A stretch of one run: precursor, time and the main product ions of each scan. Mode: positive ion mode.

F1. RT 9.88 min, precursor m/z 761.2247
(99.087, 24)  (117.097, 68)  (157.127, 27)  (175.138, 61)  (186.130, 45)
(233.179, 30)  (313.205, 25)  (342.227, 19)  (351.230, 25)  (371.246, 22)
(380.250, 46)  (389.255, 58)  (409.270, 68)  (409.773, 33)  (438.291, 100)
(438.793, 37)  (447.297, 65)  (467.312, 88)  (467.816, 40)  (496.334, 77)
(496.834, 35)  (505.337, 60)  (525.352, 63)  (525.857, 36)  (554.377, 51)
(554.875, 32)  (563.378, 52)  (583.393, 39)  (583.899, 27)  (612.418, 22)
(612.917, 20)  (621.419, 57)  (679.464, 64)  (680.466, 21)  (737.503, 70)
(738.504, 30)

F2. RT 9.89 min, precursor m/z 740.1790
(99.088, 39)  (108.095, 20)  (115.082, 33)  (117.097, 76)  (144.083, 27)
(157.128, 37)  (175.138, 81)  (177.120, 42)  (186.128, 22)  (233.180, 39)
(313.203, 22)  (331.211, 22)  (375.223, 21)  (380.249, 32)  (389.252, 44)
(433.267, 27)  (437.239, 27)  (447.295, 60)  (448.300, 20)  (491.309, 29)
(505.338, 39)  (520.325, 22)  (549.348, 33)  (554.374, 23)  (563.376, 35)
(611.363, 22)  (621.417, 33)  (669.415, 25)  (679.460, 58)  (680.461, 30)
(727.447, 31)  (736.488, 95)  (736.817, 100)  (737.159, 52)  (737.497, 85)
(738.509, 46)

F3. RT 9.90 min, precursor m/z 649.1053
(87.051, 4)  (99.088, 4)  (117.098, 11)  (133.091, 4)  (157.128, 5)
(175.137, 9)  (313.204, 6)  (331.213, 4)  (333.191, 5)  (380.249, 6)
(381.241, 5)  (389.252, 10)  (391.235, 6)  (409.270, 6)  (410.260, 7)
(438.288, 5)  (438.795, 4)  (439.282, 7)  (447.296, 9)  (448.300, 4)
(449.276, 4)  (467.307, 5)  (468.304, 5)  (497.326, 5)  (505.336, 11)
(525.351, 4)  (526.346, 5)  (555.362, 5)  (563.377, 6)  (565.357, 5)
(621.419, 9)  (623.401, 6)  (646.428, 5)  (647.432, 8)  (649.105, 100)

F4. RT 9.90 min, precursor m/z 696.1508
(87.051, 41)  (99.088, 43)  (115.081, 46)  (117.097, 67)  (133.093, 39)
(157.129, 60)  (175.138, 88)  (233.179, 33)  (389.253, 36)  (391.234, 24)
(395.257, 33)  (409.268, 28)  (410.266, 26)  (433.279, 32)  (447.298, 41)
(453.298, 31)  (454.283, 24)  (467.311, 28)  (475.309, 26)  (477.306, 31)
(505.331, 28)  (507.309, 25)  (526.344, 26)  (563.374, 38)  (621.417, 29)
(637.413, 32)  (679.463, 34)  (692.796, 77)  (693.131, 100)  (693.462, 51)
(693.797, 27)

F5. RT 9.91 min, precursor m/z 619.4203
(99.087, 2)  (117.096, 6)  (147.108, 3)  (157.110, 2)  (157.128, 3)
(175.139, 4)  (233.178, 3)  (331.213, 3)  (351.227, 2)  (361.225, 5)
(366.234, 3)  (371.236, 3)  (389.252, 6)  (395.257, 4)  (409.269, 3)
(419.263, 5)  (424.273, 3)  (447.296, 9)  (453.298, 5)  (467.313, 3)
(477.306, 4)  (482.319, 4)  (505.336, 6)  (511.342, 3)  (535.346, 5)
(563.378, 5)  (564.378, 3)  (593.388, 4)  (594.394, 2)  (615.921, 3)
(617.406, 4)  (617.911, 3)  (619.418, 100)

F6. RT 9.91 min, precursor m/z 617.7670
(117.098, 51)  (157.110, 29)  (157.127, 32)  (175.137, 54)  (313.202, 33)
(331.212, 35)  (361.227, 33)  (380.249, 27)  (389.251, 70)  (395.253, 35)
(409.273, 36)  (419.265, 60)  (424.273, 44)  (438.295, 44)  (447.292, 57)
(448.299, 36)  (453.300, 36)  (477.308, 48)  (482.313, 27)  (496.329, 28)
(505.337, 63)  (511.337, 36)  (535.348, 45)  (563.377, 47)  (593.386, 50)
(614.746, 58)  (615.088, 32)  (615.421, 98)  (615.672, 100)  (615.917, 52)
(616.174, 36)

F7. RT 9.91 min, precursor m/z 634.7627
(117.098, 10)  (157.128, 4)  (175.139, 8)  (313.202, 5)  (331.214, 5)
(351.226, 6)  (359.227, 5)  (380.246, 6)  (388.246, 9)  (389.253, 12)
(405.251, 7)  (409.270, 7)  (417.265, 6)  (438.292, 7)  (446.288, 10)
(447.296, 15)  (448.301, 5)  (463.288, 6)  (467.312, 5)  (475.310, 10)
(503.317, 5)  (504.332, 8)  (505.332, 13)  (521.335, 5)  (525.356, 5)
(563.379, 10)  (564.378, 5)  (579.373, 5)  (621.418, 9)  (631.409, 8)
(631.919, 9)  (634.764, 100)

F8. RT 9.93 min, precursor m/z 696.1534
(87.052, 41)  (89.067, 24)  (99.087, 36)  (115.081, 41)  (117.097, 100)
(133.092, 26)  (157.128, 49)  (175.137, 65)  (186.131, 27)  (233.181, 30)
(313.204, 21)  (389.254, 35)  (396.245, 25)  (417.266, 21)  (425.270, 21)
(433.281, 22)  (447.296, 52)  (454.291, 23)  (467.311, 21)  (483.306, 30)
(505.333, 46)  (563.373, 38)  (595.369, 25)  (621.421, 43)  (653.409, 21)
(665.447, 28)  (679.455, 49)  (692.453, 20)  (692.799, 38)  (693.128, 25)
(693.468, 31)

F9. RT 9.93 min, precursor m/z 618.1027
(99.088, 45)  (117.098, 51)  (175.136, 33)  (331.214, 35)  (361.224, 33)
(366.235, 36)  (389.253, 98)  (395.254, 49)  (409.268, 32)  (419.263, 62)
(424.276, 57)  (438.290, 34)  (447.295, 95)  (453.297, 45)  (477.303, 43)
(482.315, 49)  (505.336, 98)  (511.334, 32)  (535.356, 36)  (563.376, 86)
(593.392, 65)  (615.081, 31)  (615.420, 62)  (615.666, 100)  (615.920, 69)
(616.169, 43)

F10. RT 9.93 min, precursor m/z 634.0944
(117.096, 7)  (133.092, 4)  (157.127, 4)  (175.137, 7)  (186.126, 3)
(226.961, 3)  (233.182, 3)  (313.202, 4)  (331.216, 3)  (347.209, 4)
(380.250, 5)  (388.248, 5)  (389.255, 9)  (409.272, 4)  (409.769, 3)
(417.264, 4)  (419.268, 3)  (438.796, 3)  (446.289, 6)  (446.793, 4)
(447.297, 11)  (448.295, 3)  (463.290, 5)  (475.309, 4)  (504.332, 6)
(505.339, 8)  (521.332, 4)  (563.379, 7)  (579.372, 3)  (621.416, 7)
(622.423, 3)  (631.413, 6)  (631.666, 4)  (631.917, 4)  (634.096, 100)

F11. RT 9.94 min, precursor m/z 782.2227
(87.051, 36)  (99.087, 44)  (108.093, 28)  (115.082, 52)  (117.097, 100)
(157.127, 41)  (175.137, 86)  (186.130, 47)  (215.150, 28)  (233.179, 64)
(380.248, 36)  (389.253, 58)  (409.271, 56)  (409.772, 32)  (438.291, 80)
(438.796, 40)  (447.295, 79)  (467.311, 88)  (467.813, 36)  (496.332, 74)
(496.835, 28)  (505.339, 73)  (525.354, 57)  (525.858, 34)  (554.374, 39)
(554.875, 31)  (563.375, 54)  (583.393, 45)  (612.416, 29)  (621.423, 50)
(679.460, 61)  (737.501, 80)  (764.527, 40)  (778.873, 53)  (779.202, 76)
(779.536, 58)

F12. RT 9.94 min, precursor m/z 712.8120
(99.088, 8)  (117.097, 14)  (133.092, 8)  (144.083, 5)  (157.110, 10)
(157.128, 8)  (175.138, 14)  (313.201, 5)  (331.211, 5)  (349.186, 7)
(360.215, 6)  (380.249, 7)  (389.247, 11)  (409.269, 8)  (418.259, 10)
(438.291, 6)  (447.289, 16)  (467.313, 6)  (476.298, 7)  (505.329, 14)
(534.337, 7)  (563.371, 15)  (564.380, 5)  (621.417, 12)  (622.422, 6)
(639.396, 6)  (679.458, 10)  (680.468, 5)  (697.433, 7)  (709.987, 8)
(710.232, 7)  (710.480, 27)  (710.734, 43)  (710.983, 25)  (711.229, 23)
(712.813, 100)

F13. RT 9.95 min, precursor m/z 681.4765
(99.088, 40)  (115.081, 35)  (117.097, 100)  (133.091, 27)  (151.093, 35)
(157.128, 28)  (175.138, 73)  (233.180, 46)  (313.203, 30)  (371.245, 29)
(377.217, 30)  (389.254, 55)  (419.261, 28)  (433.278, 25)  (438.291, 28)
(447.297, 55)  (449.275, 25)  (467.314, 37)  (477.307, 27)  (496.334, 25)
(505.336, 65)  (551.344, 27)  (563.379, 47)  (609.388, 25)  (621.416, 41)
(663.203, 27)  (665.450, 37)  (677.957, 30)  (678.120, 63)  (678.455, 78)
(678.788, 45)  (678.948, 31)  (679.126, 28)  (679.456, 98)

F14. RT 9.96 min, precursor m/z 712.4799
(99.087, 4)  (115.082, 4)  (117.097, 12)  (157.129, 4)  (175.139, 8)
(177.119, 3)  (186.129, 4)  (233.179, 3)  (313.202, 4)  (349.188, 4)
(371.242, 3)  (389.250, 11)  (407.228, 3)  (409.271, 4)  (418.257, 3)
(447.291, 13)  (467.310, 5)  (476.301, 5)  (505.336, 8)  (534.342, 3)
(563.374, 10)  (581.357, 3)  (621.416, 8)  (622.421, 3)  (639.396, 4)
(679.463, 7)  (697.438, 6)  (709.983, 5)  (710.237, 7)  (710.484, 15)
(710.730, 22)  (712.479, 100)

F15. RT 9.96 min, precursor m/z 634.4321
(115.083, 4)  (117.097, 9)  (186.130, 4)  (226.959, 8)  (233.182, 5)
(313.204, 5)  (331.210, 4)  (371.247, 4)  (389.254, 8)  (405.250, 5)
(409.269, 6)  (429.287, 4)  (438.290, 4)  (446.285, 4)  (447.299, 12)
(463.293, 6)  (467.316, 4)  (475.311, 4)  (504.329, 4)  (505.332, 9)
(521.328, 6)  (533.347, 4)  (562.368, 4)  (563.375, 10)  (579.367, 5)
(621.420, 7)  (631.409, 6)  (632.160, 4)  (634.431, 100)

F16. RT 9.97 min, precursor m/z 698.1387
(87.052, 6)  (99.087, 7)  (117.097, 14)  (133.091, 5)  (157.128, 9)
(175.138, 10)  (186.131, 6)  (305.160, 6)  (331.211, 6)  (351.229, 6)
(380.250, 7)  (389.253, 12)  (396.245, 7)  (409.271, 9)  (421.240, 5)
(425.266, 9)  (438.296, 6)  (447.295, 14)  (454.286, 6)  (483.308, 6)
(496.327, 5)  (505.336, 14)  (512.330, 8)  (541.347, 6)  (563.380, 9)
(570.370, 5)  (621.423, 11)  (653.413, 7)  (665.449, 5)  (679.461, 10)
(680.466, 6)  (696.220, 6)  (696.474, 9)  (698.139, 100)

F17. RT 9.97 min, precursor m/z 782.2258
(87.051, 36)  (115.082, 38)  (117.098, 100)  (157.128, 46)  (175.139, 77)
(186.129, 37)  (233.180, 56)  (351.230, 39)  (380.250, 55)  (389.253, 61)
(409.269, 74)  (409.773, 31)  (438.293, 91)  (438.794, 45)  (447.297, 97)
(467.312, 80)  (467.814, 41)  (496.335, 98)  (496.832, 49)  (505.336, 79)
(525.353, 72)  (525.855, 39)  (554.373, 55)  (563.378, 68)  (583.398, 51)
(583.896, 34)  (612.418, 37)  (621.422, 84)  (679.461, 76)  (737.502, 69)
(738.511, 32)  (760.844, 31)  (761.184, 38)  (778.872, 34)  (779.202, 45)
(779.538, 50)

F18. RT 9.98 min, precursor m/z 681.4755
(89.067, 36)  (115.082, 41)  (117.098, 100)  (133.092, 48)  (157.127, 32)
(175.138, 63)  (233.181, 32)  (313.203, 35)  (371.245, 33)  (377.219, 36)
(380.250, 27)  (389.256, 72)  (409.270, 24)  (432.270, 36)  (435.259, 36)
(447.295, 65)  (467.316, 29)  (490.316, 33)  (493.303, 30)  (505.336, 49)
(519.342, 24)  (548.353, 30)  (549.362, 29)  (551.342, 25)  (563.375, 73)
(609.382, 33)  (621.421, 52)  (663.198, 32)  (667.424, 52)  (677.791, 44)
(678.117, 72)  (678.456, 65)  (679.190, 28)  (679.458, 92)

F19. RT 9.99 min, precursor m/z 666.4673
(87.051, 10)  (89.067, 10)  (99.087, 10)  (117.096, 21)  (157.129, 12)
(175.138, 21)  (177.118, 9)  (233.178, 13)  (371.244, 10)  (389.251, 9)
(391.233, 10)  (405.249, 14)  (439.282, 10)  (447.295, 23)  (505.339, 17)
(507.315, 10)  (563.379, 11)  (593.379, 10)  (621.420, 17)  (662.950, 45)
(663.106, 10)  (663.201, 88)  (663.450, 100)  (663.703, 45)  (663.783, 21)
(663.953, 26)  (664.118, 20)  (664.197, 12)  (664.450, 16)

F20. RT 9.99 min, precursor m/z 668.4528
(87.051, 5)  (99.087, 3)  (115.082, 4)  (117.098, 9)  (133.092, 4)
(157.129, 4)  (175.139, 6)  (186.131, 4)  (233.180, 3)  (313.201, 3)
(366.232, 3)  (380.248, 3)  (381.242, 3)  (389.254, 7)  (391.233, 5)
(395.254, 4)  (410.260, 3)  (419.264, 3)  (438.290, 3)  (447.298, 9)
(449.274, 3)  (463.289, 4)  (467.313, 5)  (467.812, 3)  (477.305, 3)
(497.320, 3)  (505.338, 8)  (526.349, 4)  (563.376, 5)  (565.361, 3)
(621.418, 6)  (666.449, 5)  (668.452, 100)

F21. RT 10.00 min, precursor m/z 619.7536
(89.068, 3)  (117.096, 6)  (157.127, 4)  (175.137, 5)  (233.179, 3)
(313.201, 3)  (331.215, 3)  (361.225, 6)  (389.255, 5)  (390.259, 3)
(395.256, 3)  (409.271, 4)  (419.265, 7)  (424.277, 7)  (447.297, 10)
(453.302, 6)  (460.310, 3)  (477.309, 3)  (482.319, 5)  (505.336, 6)
(511.333, 3)  (535.352, 3)  (563.375, 8)  (593.384, 4)  (616.422, 3)
(617.408, 5)  (619.754, 100)

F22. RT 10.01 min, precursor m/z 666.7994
(89.067, 14)  (115.082, 18)  (117.097, 43)  (133.092, 16)  (157.111, 16)
(157.127, 17)  (175.137, 36)  (186.129, 16)  (233.180, 25)  (351.228, 14)
(371.243, 14)  (389.252, 33)  (391.233, 20)  (410.258, 21)  (433.283, 18)
(439.280, 14)  (447.292, 36)  (449.273, 15)  (468.306, 15)  (497.326, 20)
(505.338, 35)  (507.313, 14)  (563.377, 24)  (565.364, 14)  (621.422, 35)
(623.400, 19)  (663.198, 48)  (663.447, 100)  (663.701, 54)  (663.776, 23)
(663.948, 25)  (664.442, 15)

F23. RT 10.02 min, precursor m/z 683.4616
(99.087, 7)  (115.081, 6)  (117.097, 16)  (133.092, 7)  (157.128, 7)
(175.139, 9)  (233.177, 5)  (313.203, 8)  (319.176, 6)  (374.229, 7)
(377.218, 8)  (380.247, 6)  (389.252, 12)  (403.251, 6)  (409.269, 8)
(409.766, 5)  (432.271, 8)  (438.291, 7)  (447.294, 17)  (461.294, 6)
(461.796, 5)  (467.304, 6)  (490.314, 11)  (490.817, 5)  (505.336, 11)
(548.356, 8)  (563.377, 12)  (609.380, 6)  (621.418, 12)  (667.424, 6)
(679.459, 11)  (680.466, 6)  (681.445, 6)  (683.461, 100)

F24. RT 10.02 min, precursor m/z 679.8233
(87.051, 14)  (99.087, 11)  (115.081, 11)  (117.097, 29)  (133.092, 15)
(151.091, 11)  (175.138, 23)  (177.117, 12)  (233.178, 21)  (313.201, 11)
(331.212, 12)  (377.218, 12)  (380.249, 13)  (389.252, 29)  (409.272, 13)
(432.276, 13)  (438.291, 15)  (447.294, 30)  (461.292, 19)  (467.311, 13)
(490.316, 18)  (505.335, 21)  (548.350, 14)  (551.338, 13)  (563.378, 23)
(609.385, 19)  (621.417, 25)  (622.421, 12)  (653.779, 15)  (667.423, 15)
(677.448, 100)  (677.708, 36)  (677.784, 83)  (677.963, 24)  (678.116, 82)
(678.212, 15)

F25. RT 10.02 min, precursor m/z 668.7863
(87.052, 5)  (99.086, 5)  (115.082, 4)  (117.097, 11)  (157.108, 7)
(157.129, 6)  (175.138, 9)  (177.118, 5)  (233.178, 5)  (313.202, 5)
(331.211, 4)  (380.248, 5)  (381.240, 6)  (389.255, 11)  (391.230, 5)
(409.268, 7)  (410.260, 8)  (431.283, 5)  (433.279, 5)  (438.291, 6)
(439.279, 9)  (447.296, 13)  (449.279, 5)  (467.309, 6)  (468.303, 10)
(496.334, 5)  (497.321, 6)  (497.826, 5)  (505.336, 9)  (526.347, 6)
(555.363, 5)  (563.378, 7)  (621.418, 9)  (623.397, 7)  (668.786, 100)

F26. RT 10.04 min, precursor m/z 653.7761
(115.081, 3)  (117.098, 7)  (133.091, 3)  (175.137, 6)  (313.200, 4)
(331.215, 4)  (371.245, 4)  (375.237, 3)  (380.246, 5)  (389.253, 6)
(405.246, 5)  (409.269, 3)  (417.268, 4)  (438.291, 6)  (446.286, 5)
(447.295, 9)  (463.286, 5)  (475.307, 4)  (475.807, 3)  (496.331, 3)
(504.326, 3)  (505.339, 7)  (521.333, 5)  (525.351, 3)  (563.377, 7)
(579.368, 3)  (621.418, 7)  (637.410, 5)  (651.443, 5)  (651.942, 20)
(652.192, 30)  (653.775, 100)

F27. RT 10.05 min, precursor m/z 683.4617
(89.067, 6)  (115.081, 5)  (117.097, 15)  (133.091, 6)  (157.108, 6)
(175.138, 8)  (233.179, 6)  (313.204, 6)  (371.244, 5)  (377.214, 5)
(380.251, 6)  (389.252, 15)  (403.255, 7)  (409.271, 8)  (432.273, 7)
(433.276, 5)  (438.292, 8)  (447.294, 15)  (461.296, 7)  (467.309, 9)
(490.819, 5)  (496.328, 6)  (505.336, 13)  (519.332, 8)  (525.351, 5)
(563.372, 10)  (609.387, 5)  (621.418, 9)  (667.428, 5)  (679.460, 11)
(680.465, 9)  (681.454, 5)  (683.462, 100)

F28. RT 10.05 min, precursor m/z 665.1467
(87.052, 10)  (115.080, 11)  (117.097, 27)  (175.138, 21)  (233.179, 11)
(313.202, 10)  (333.193, 10)  (351.226, 9)  (371.240, 10)  (380.244, 11)
(389.252, 18)  (409.268, 16)  (410.259, 10)  (438.290, 16)  (439.279, 13)
(447.295, 26)  (449.272, 11)  (467.313, 11)  (468.300, 20)  (496.336, 13)
(497.323, 13)  (505.334, 17)  (526.348, 9)  (563.376, 16)  (565.357, 10)
(621.418, 17)  (623.397, 13)  (662.452, 11)  (662.707, 12)  (662.773, 39)
(662.948, 61)  (663.107, 52)  (663.198, 100)  (663.447, 79)

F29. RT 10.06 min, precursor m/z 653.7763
(117.097, 8)  (133.092, 3)  (157.128, 3)  (175.138, 5)  (233.178, 3)
(313.203, 4)  (351.227, 3)  (371.243, 3)  (388.247, 3)  (389.253, 8)
(405.248, 3)  (409.269, 4)  (417.267, 5)  (438.292, 5)  (446.288, 6)
(447.294, 9)  (448.299, 3)  (463.287, 5)  (467.311, 3)  (475.309, 4)
(504.326, 3)  (505.335, 8)  (521.331, 4)  (562.370, 4)  (563.375, 6)
(621.420, 7)  (637.413, 5)  (651.438, 3)  (651.942, 17)  (652.192, 26)
(653.776, 100)

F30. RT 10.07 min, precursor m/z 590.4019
(115.082, 1)  (117.097, 4)  (175.138, 3)  (233.180, 2)  (313.203, 3)
(331.212, 3)  (371.242, 4)  (380.253, 3)  (389.254, 7)  (390.253, 1)
(409.272, 3)  (438.291, 4)  (447.294, 7)  (448.293, 2)  (467.311, 2)
(467.810, 2)  (496.341, 1)  (505.334, 5)  (506.343, 2)  (525.353, 2)
(554.367, 1)  (554.877, 2)  (563.379, 5)  (564.381, 2)  (587.551, 22)
(588.377, 1)  (588.551, 11)  (588.887, 2)  (590.402, 100)

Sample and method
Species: Mus musculus
Instrument: impact
Health: Chagas disease (infected)
Treatment: Trypanosoma cruzi infection (CL+Luc)
Latitude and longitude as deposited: 32.84 N, 117.26 W
Extract: 50% methanol
Material: feces
Method: LC-MS C18 positive ESI, maXis Impact
Time: day 0 post-infection
Infection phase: pre
Repository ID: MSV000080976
